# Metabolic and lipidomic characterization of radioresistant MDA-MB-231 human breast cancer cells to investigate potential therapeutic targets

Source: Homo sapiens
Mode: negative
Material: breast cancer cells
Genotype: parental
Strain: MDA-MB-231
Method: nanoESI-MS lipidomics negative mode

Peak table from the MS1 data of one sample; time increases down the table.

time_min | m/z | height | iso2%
1.45 | 577.3 | 3.0e3 | -
1.45 | 597.7 | 3.0e3 | -
1.45 | 806.4 | 2.8e3 | -
1.45 | 633.2 | 2.6e3 | -
1.45 | 512.2 | 2.6e3 | -
1.45 | 745.7 | 2.4e3 | -
1.45 | 838.7 | 2.4e3 | -
1.45 | 1042.7 | 2.3e3 | -
1.45 | 834.1 | 2.3e3 | -
1.45 | 816.7 | 2.2e3 | -
1.45 | 554.3 | 2.2e3 | -
1.45 | 508.1 | 2.0e3 | -
1.46 | 539.3 | 5.1e3 | -
1.46 | 758.2 | 4.9e3 | -
1.46 | 567.9 | 4.6e3 | -
1.46 | 539.5 | 4.3e3 | -
1.46 | 614.0 | 3.7e3 | -
1.46 | 784.9 | 3.6e3 | -
1.46 | 552.3 | 3.4e3 | -
1.46 | 593.5 | 3.4e3 | -
1.46 | 560.4 | 3.1e3 | -
1.46 | 864.7 | 2.9e3 | -
1.46 | 832.6 | 2.8e3 | -
1.46 | 912.6 | 2.6e3 | -
1.46 | 883.7 | 2.5e3 | -
1.46 | 1063.5 | 2.4e3 | -
1.46 | 911.8 | 2.3e3 | -
1.46 | 1040.2 | 2.2e3 | -
1.46 | 631.4 | 2.1e3 | -
1.46 | 621.3 | 2.0e3 | -
1.46 | 1088.6 | 2.0e3 | -
1.46 | 588.3 | 3.8e3 | -
1.46 | 560.0 | 3.7e3 | -
1.46 | 844.5 | 3.5e3 | -
1.46 | 834.0 | 3.4e3 | -
1.46 | 836.2 | 3.2e3 | -
1.46 | 589.3 | 3.0e3 | -
1.46 | 809.9 | 2.9e3 | -
1.46 | 819.7 | 2.6e3 | -
1.46 | 776.7 | 2.6e3 | -
